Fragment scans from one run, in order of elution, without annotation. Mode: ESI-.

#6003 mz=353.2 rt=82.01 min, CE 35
m/z	интенсивность
159.0	32
193.0	23
223.1	21
239.1	29
257.3	34
259.3	123
267.1	22
284.9	29
307.1	41
309.2	60
317.0	26
335.2	999
336.1	30
337.3	109

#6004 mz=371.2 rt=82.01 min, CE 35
m/z	интенсивность
259.2	22
277.2	52
311.4	22
327.3	60
335.4	95
341.2	24
343.2	22
351.3	26
353.3	999
355.3	88

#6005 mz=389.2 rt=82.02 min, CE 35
m/z	интенсивность
158.9	78
173.1	115
190.8	56
237.2	75
243.1	80
293.0	71
299.3	79
303.3	66
327.6	108
343.9	94
344.9	95
353.2	184
355.4	86
357.3	64
369.5	97
371.3	999
372.4	254
373.4	133

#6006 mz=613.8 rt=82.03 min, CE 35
m/z	интенсивность
293.0	350
319.0	594
369.4	512
427.4	294
436.0	999
441.3	517
443.3	652
497.5	303
498.9	378
532.0	285
537.4	481
567.6	856
568.4	662
569.3	322
570.4	563
575.4	654
595.2	889
596.1	577

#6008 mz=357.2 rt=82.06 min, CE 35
m/z	интенсивность
215.1	27
229.1	26
243.3	22
257.3	33
285.3	21
287.1	25
297.5	32
313.1	23
323.4	118
339.3	999
340.1	20
341.4	164

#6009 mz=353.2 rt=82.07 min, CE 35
m/z	интенсивность
255.2	23
259.3	98
307.4	27
309.2	38
335.3	999
337.3	389

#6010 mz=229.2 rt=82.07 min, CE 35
m/z	интенсивность
130.1	335
169.1	244
174.2	333
180.8	413
183.3	594
184.1	347
185.4	283
201.1	737
211.1	999
213.3	409
214.0	248

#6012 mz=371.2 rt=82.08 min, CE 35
m/z	интенсивность
277.1	43
301.2	30
309.4	40
325.2	25
327.2	73
335.3	68
337.5	20
339.3	66
353.3	999
355.3	68
371.3	20

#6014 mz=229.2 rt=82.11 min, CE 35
m/z	интенсивность
109.1	27
127.0	40
129.1	36
133.0	31
167.2	108
169.2	87
171.2	43
173.1	32
183.3	460
185.1	295
193.2	53
199.0	112
202.9	24
209.0	134
211.1	999
213.2	67

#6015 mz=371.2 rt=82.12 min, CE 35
m/z	интенсивность
257.3	27
271.0	21
273.0	23
309.3	47
325.2	59
326.8	28
327.6	29
335.2	63
339.0	40
353.3	999
355.4	38
371.3	30

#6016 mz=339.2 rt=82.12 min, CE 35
m/z	интенсивность
183.0	249
184.1	58
226.1	23
267.3	23
271.4	32
295.3	39
321.3	999
322.2	24
323.3	254

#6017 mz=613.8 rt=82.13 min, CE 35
m/z	интенсивность
315.1	148
335.4	140
428.2	190
454.5	174
455.4	147
460.3	332
485.5	203
527.2	184
540.0	244
545.9	284
555.9	254
567.6	949
585.3	219
595.1	999
596.2	805
600.1	240
605.1	139
605.8	154

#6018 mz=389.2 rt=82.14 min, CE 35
m/z	интенсивность
129.0	30
134.7	28
173.0	37
185.1	71
191.3	57
199.2	65
213.1	61
327.2	34
345.3	56
347.2	70
350.9	105
353.3	70
358.9	51
360.8	30
371.3	999
372.5	140
373.5	92
374.4	33

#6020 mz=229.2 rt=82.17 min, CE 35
m/z	интенсивность
74.8	23
94.8	35
99.1	26
111.2	45
139.1	30
142.9	81
167.2	152
169.3	38
181.2	72
183.2	394
185.0	144
192.9	105
199.3	35
209.0	111
211.1	999
213.1	228
229.3	26

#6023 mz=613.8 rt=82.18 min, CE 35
m/z	интенсивность
292.3	181
302.8	85
472.4	97
483.5	139
499.4	78
517.6	76
533.1	125
537.0	114
544.2	78
545.3	462
549.0	160
567.2	309
575.9	92
577.3	262
578.2	79
585.4	110
594.9	999
596.3	647

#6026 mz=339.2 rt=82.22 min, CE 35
m/z	интенсивность
183.0	226
184.0	35
197.1	31
245.2	20
291.1	22
295.2	56
321.3	999
323.3	166

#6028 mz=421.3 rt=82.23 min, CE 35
m/z	интенсивность
257.1	79
305.2	162
311.1	68
321.6	103
325.2	226
339.3	300
341.5	79
342.8	65
353.3	308
357.4	615
375.3	300
376.4	118
377.2	226
389.5	105
393.5	57
403.3	999
404.0	144
421.0	99

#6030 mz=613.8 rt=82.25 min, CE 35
m/z	интенсивность
238.2	204
241.2	75
283.2	61
345.0	80
378.9	112
430.4	112
446.0	363
475.3	64
507.3	287
530.3	79
567.1	224
568.1	416
569.5	88
585.9	104
595.4	999
596.2	183
605.0	108
614.2	93

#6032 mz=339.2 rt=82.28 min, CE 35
m/z	интенсивность
183.1	220
184.2	70
197.0	25
271.2	22
295.3	63
297.3	24
311.4	21
321.3	999
323.4	168
339.4	21

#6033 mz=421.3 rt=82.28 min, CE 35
m/z	интенсивность
263.4	59
279.2	50
283.4	59
291.0	203
293.1	105
321.3	151
323.0	150
325.3	172
339.4	380
349.4	47
352.6	72
357.2	999
375.2	119
378.2	59
385.2	387
391.0	61
403.2	789
405.3	59

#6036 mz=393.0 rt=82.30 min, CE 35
m/z	интенсивность
192.9	42
213.1	82
230.9	52
243.0	999
255.3	58
305.0	37
313.4	39
321.2	46
324.3	187
325.2	132
343.1	203
346.3	39
348.8	92
349.4	85
357.1	77
365.1	49
374.3	218
375.2	166

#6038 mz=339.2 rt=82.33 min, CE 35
m/z	интенсивность
183.0	191
184.0	48
271.1	21
295.2	93
321.2	999
323.3	122

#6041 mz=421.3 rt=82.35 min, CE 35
m/z	интенсивность
264.0	236
266.9	257
325.2	515
339.2	518
343.6	216
347.6	235
349.4	152
357.4	889
359.6	269
375.1	519
376.9	148
377.8	420
378.9	163
385.1	350
389.3	274
403.4	999
404.6	419
412.1	140

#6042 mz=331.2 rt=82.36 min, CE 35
m/z	интенсивность
313.3	999
315.4	26

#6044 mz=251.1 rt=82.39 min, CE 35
m/z	интенсивность
123.1	57
148.8	41
163.0	30
165.4	42
167.1	60
173.3	48
181.1	71
183.0	75
195.2	206
205.1	114
207.2	209
208.5	135
214.8	46
220.9	36
222.7	338
223.3	153
233.0	238
251.1	999

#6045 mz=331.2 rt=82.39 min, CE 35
m/z	интенсивность
268.9	29
287.1	41
313.3	999
315.2	21

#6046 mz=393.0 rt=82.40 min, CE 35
m/z	интенсивность
193.0	48
243.0	999
254.9	32
306.9	29
308.9	35
313.4	30
317.6	50
324.2	186
325.4	85
330.2	26
331.3	59
333.2	30
347.2	113
348.5	44
357.3	44
374.5	64
375.4	313
377.0	35

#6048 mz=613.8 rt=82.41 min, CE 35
m/z	интенсивность
245.9	168
343.3	215
391.3	390
403.3	177
416.4	146
499.1	177
508.4	343
523.2	139
524.2	164
539.6	126
544.9	140
550.6	174
567.1	999
569.3	156
577.3	517
578.3	182
595.1	467
596.4	191

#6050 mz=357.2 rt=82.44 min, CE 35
m/z	интенсивность
201.1	31
215.2	27
229.3	41
241.2	21
243.2	43
255.3	42
257.3	42
271.3	22
285.2	33
297.3	34
299.4	27
313.2	24
323.3	121
339.3	999
341.3	190

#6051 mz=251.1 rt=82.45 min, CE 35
m/z	интенсивность
83.1	37
96.8	70
143.8	25
177.9	56
183.2	90
192.8	95
195.1	93
207.1	395
208.0	44
209.2	492
213.0	11
214.9	20
223.1	211
233.1	342
234.0	82
235.1	78
251.1	999

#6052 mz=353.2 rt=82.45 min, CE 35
m/z	интенсивность
259.3	220
307.2	41
309.2	176
317.4	52
325.3	26
335.2	999
336.3	57
337.3	149

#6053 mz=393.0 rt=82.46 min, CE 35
m/z	интенсивность
193.0	32
195.3	26
209.1	37
243.0	999
243.9	35
255.1	160
262.9	52
313.3	72
324.1	76
325.1	71
334.9	29
343.1	66
348.8	72
357.1	76
374.6	212
375.5	52
377.4	33
393.3	37

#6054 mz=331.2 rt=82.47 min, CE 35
m/z	интенсивность
313.2	999
315.4	32

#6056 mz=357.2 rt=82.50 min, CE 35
m/z	интенсивность
185.1	21
187.2	29
215.2	29
229.1	30
241.1	24
243.2	23
257.1	24
263.3	25
285.3	29
297.2	22
313.3	21
323.3	115
339.3	999
341.2	129

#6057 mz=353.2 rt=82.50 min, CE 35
m/z	интенсивность
182.7	25
197.0	32
227.1	22
239.0	26
241.3	29
253.3	25
259.2	223
277.5	29
291.3	25
295.3	34
309.2	95
311.2	32
315.1	23
317.3	27
335.3	999
336.5	47
337.4	246

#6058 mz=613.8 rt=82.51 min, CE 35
m/z	интенсивность
283.1	231
393.4	198
430.3	262
515.5	315
517.2	175
522.4	302
530.0	249
539.4	205
540.2	214
555.4	490
556.4	202
566.7	741
567.7	285
568.3	334
569.5	193
577.6	189
595.2	999
596.2	626

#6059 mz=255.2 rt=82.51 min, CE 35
m/z	интенсивность
98.9	21
142.8	48
153.1	53
169.4	35
180.9	27
183.2	93
193.1	73
195.1	44
196.1	40
197.1	35
209.3	47
211.2	999
225.1	44
227.1	68
234.9	25
236.5	130
237.2	812
239.1	29

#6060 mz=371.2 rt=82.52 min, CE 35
m/z	интенсивность
131.0	31
325.0	36
327.3	50
335.3	67
339.4	58
352.5	29
353.3	999
355.2	79

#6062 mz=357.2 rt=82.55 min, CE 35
m/z	интенсивность
229.1	20
257.1	21
271.2	46
299.4	28
313.2	28
323.4	74
339.3	999
341.2	117

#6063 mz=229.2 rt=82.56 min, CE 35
m/z	интенсивность
87.0	28
92.9	71
125.2	27
127.2	65
129.8	60
147.1	53
151.2	59
155.3	80
169.2	286
183.2	233
185.1	199
193.3	51
195.3	31
201.1	48
203.9	29
211.1	999
211.9	41
213.0	300

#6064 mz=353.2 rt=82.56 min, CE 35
m/z	интенсивность
207.3	22
259.3	175
277.4	23
295.5	20
307.2	56
309.2	80
317.8	21
325.4	45
335.3	999
337.3	243
353.1	20

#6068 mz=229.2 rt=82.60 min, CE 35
m/z	интенсивность
75.0	28
97.0	117
99.0	225
130.7	146
139.1	71
144.7	157
149.0	86
153.3	46
167.3	114
169.1	266
183.1	683
185.0	597
187.1	68
193.4	75
201.1	47
211.1	999
212.1	118
213.1	155

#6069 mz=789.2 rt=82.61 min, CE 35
m/z	интенсивность
458.3	337
471.4	202
546.7	239
660.7	279
670.5	297
685.3	166
724.8	142
728.4	105
734.6	150
742.4	999
743.6	294
750.8	126
757.9	295
765.8	186
770.5	545
773.5	305
776.2	171
779.7	377

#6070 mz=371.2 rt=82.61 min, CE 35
m/z	интенсивность
257.0	28
259.2	26
309.3	60
325.1	47
327.2	153
335.6	33
341.0	22
342.3	23
352.8	147
353.4	999
355.4	81
367.2	56

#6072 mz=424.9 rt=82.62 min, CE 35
m/z	интенсивность
149.1	74
269.1	125
305.4	547
335.3	238
340.0	156
364.4	539
378.3	286
381.2	337
388.3	141
389.9	352
405.3	191
405.9	134
407.2	999

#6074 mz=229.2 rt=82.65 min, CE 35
m/z	интенсивность
72.9	20
92.9	62
99.1	45
130.0	48
135.1	77
144.9	23
169.0	55
171.2	35
183.2	353
185.1	240
200.9	26
202.1	36
211.1	999
213.2	120
213.9	32
227.0	46
229.3	35

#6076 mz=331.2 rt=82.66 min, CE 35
m/z	интенсивность
313.3	999

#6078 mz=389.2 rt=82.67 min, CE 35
m/z	интенсивность
159.1	67
173.1	103
176.8	40
233.6	35
243.2	30
261.0	32
275.5	77
291.1	26
331.1	38
335.3	120
343.1	47
345.1	53
353.4	133
355.5	30
371.3	999
372.3	175
373.4	85
389.5	27

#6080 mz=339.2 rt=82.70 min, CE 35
m/z	интенсивность
183.0	189
184.0	25
271.2	43
295.2	29
303.2	21
311.3	25
321.3	999
323.3	107

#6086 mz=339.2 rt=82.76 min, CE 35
m/z	интенсивность
182.9	207
183.9	41
321.3	999
323.3	165

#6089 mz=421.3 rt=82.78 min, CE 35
m/z	интенсивность
229.0	144
245.1	158
319.0	140
321.2	160
325.3	645
339.3	281
341.4	191
343.5	160
357.3	798
359.4	254
361.4	140
374.7	323
375.6	144
377.0	613
385.0	308
403.3	999
411.8	241
413.0	192

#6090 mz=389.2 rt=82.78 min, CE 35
m/z	интенсивность
145.0	56
159.1	132
173.1	57
185.1	35
191.2	280
213.2	38
219.2	47
255.2	37
275.5	118
303.2	58
309.2	111
342.9	145
343.7	51
353.1	38
357.2	48
371.3	999
372.6	107
373.6	115

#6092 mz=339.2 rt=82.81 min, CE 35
m/z	интенсивность
170.0	20
183.0	200
184.0	43
198.1	21
295.3	35
311.3	23
321.3	999
323.4	144

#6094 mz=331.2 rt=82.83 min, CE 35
m/z	интенсивность
313.3	999
315.4	37

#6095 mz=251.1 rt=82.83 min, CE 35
m/z	интенсивность
92.9	54
96.8	66
153.1	162
165.0	43
183.0	220
193.0	118
194.1	56
195.1	236
197.0	75
207.2	169
208.2	331
209.1	560
215.0	105
223.3	370
233.0	133
234.8	173
237.3	50
251.2	999

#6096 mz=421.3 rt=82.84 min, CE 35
m/z	интенсивность
153.1	68
162.7	75
208.0	64
243.9	64
269.4	62
307.4	80
321.4	269
325.4	292
333.3	84
334.3	142
339.4	241
353.4	72
354.1	58
357.3	999
374.9	218
377.2	348
401.6	82
403.3	784

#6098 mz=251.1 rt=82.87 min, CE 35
m/z	интенсивность
80.7	45
82.9	38
97.0	59
109.0	45
124.8	35
155.2	40
166.9	155
183.1	173
191.3	56
195.2	119
206.2	31
207.1	444
209.2	350
222.0	116
223.2	239
233.2	47
236.2	74
251.1	999

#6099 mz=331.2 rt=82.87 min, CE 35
m/z	интенсивность
285.2	21
313.3	999
315.3	27

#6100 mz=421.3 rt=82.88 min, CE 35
m/z	интенсивность
135.1	69
214.9	130
243.3	60
253.5	108
321.2	88
325.3	444
339.3	436
341.5	167
343.2	214
350.2	118
357.4	999
374.7	383
375.4	101
377.5	277
385.1	248
389.1	66
403.3	876
417.3	120

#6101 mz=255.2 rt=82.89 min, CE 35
m/z	интенсивность
97.0	63
127.1	24
141.0	93
150.9	35
153.3	51
154.9	48
171.2	31
183.1	118
187.1	54
193.1	36
195.1	119
201.9	30
209.1	26
211.2	659
227.2	73
237.2	999
238.7	32

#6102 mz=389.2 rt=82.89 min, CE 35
m/z	интенсивность
145.0	45
159.0	60
172.9	58
177.2	43
185.2	116
191.1	182
213.4	29
321.3	36
326.1	25
329.3	70
335.4	47
339.3	30
342.9	39
345.1	35
346.0	56
371.3	999
372.4	161
373.4	149

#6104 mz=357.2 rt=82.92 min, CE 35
m/z	интенсивность
213.3	20
229.1	24
243.1	24
257.2	30
269.3	33
271.1	27
285.2	46
297.2	23
299.1	33
313.4	41
323.2	134
339.3	999
340.4	26
341.4	93

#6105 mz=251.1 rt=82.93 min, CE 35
m/z	интенсивность
96.9	90
152.8	29
167.1	32
169.0	46
183.3	115
193.1	25
195.3	37
207.1	608
208.2	59
209.3	135
210.1	30
211.0	62
215.0	52
223.1	175
233.1	115
235.2	81
236.3	80
251.1	999

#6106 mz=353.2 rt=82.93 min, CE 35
m/z	интенсивность
183.1	22
259.2	187
281.3	35
291.4	21
295.2	34
307.3	23
309.3	60
335.3	999
337.3	214

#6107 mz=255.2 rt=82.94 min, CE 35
m/z	интенсивность
93.0	22
96.8	28
125.2	41
126.9	63
153.1	37
181.2	26
183.0	81
193.2	95
195.2	46
209.7	56
211.3	999
225.2	39
227.1	93
227.7	22
235.3	49
237.3	928
238.0	21
239.9	22

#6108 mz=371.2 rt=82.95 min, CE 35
m/z	интенсивность
199.4	20
227.2	29
257.2	22
259.3	30
285.3	40
325.2	67
327.3	46
335.3	75
339.6	46
343.2	24
353.3	999
355.4	59
371.4	25

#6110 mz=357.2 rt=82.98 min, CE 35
m/z	интенсивность
201.2	35
257.2	29
285.1	44
299.3	38
315.2	28
323.3	91
339.3	999
341.4	134

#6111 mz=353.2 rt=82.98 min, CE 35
m/z	интенсивность
257.3	33
259.3	239
285.2	28
291.5	38
309.1	113
317.4	56
323.1	26
325.3	43
326.4	21
335.3	999
337.3	212
338.4	24

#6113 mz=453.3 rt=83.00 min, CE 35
m/z	интенсивность
298.6	24
377.4	27
407.3	999
409.2	63
435.2	186
435.8	37
444.5	47

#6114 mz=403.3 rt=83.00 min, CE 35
m/z	интенсивность
269.2	192
274.3	157
275.2	137
287.2	109
300.9	88
303.2	79
307.9	223
339.5	509
357.2	475
359.3	321
361.3	135
365.8	79
367.2	99
369.1	82
371.4	138
385.3	999
387.7	457
389.1	79

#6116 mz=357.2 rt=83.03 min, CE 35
m/z	интенсивность
185.1	23
243.2	21
263.2	20
285.2	25
287.4	41
299.2	41
313.3	54
321.4	20
323.4	144
339.3	999
341.2	112

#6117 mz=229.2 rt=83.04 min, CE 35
m/z	интенсивность
77.0	27
92.8	38
99.0	21
157.1	77
167.1	50
169.1	114
181.1	40
183.1	179
184.9	123
186.0	27
193.2	48
208.6	52
211.1	999
213.0	330

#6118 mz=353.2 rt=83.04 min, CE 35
m/z	интенсивность
183.0	24
183.9	26
217.2	22
259.3	210
281.2	29
283.1	23
285.4	28
305.3	118
307.2	62
309.2	115
317.1	42
335.2	999
336.1	22
337.2	259

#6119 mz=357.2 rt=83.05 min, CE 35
m/z	интенсивность
146.9	35
246.1	22
313.2	42
315.3	37
341.3	999
343.2	104

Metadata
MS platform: LTQ-FT (Thermo Fisher Scientific)
Run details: blank injection
Title: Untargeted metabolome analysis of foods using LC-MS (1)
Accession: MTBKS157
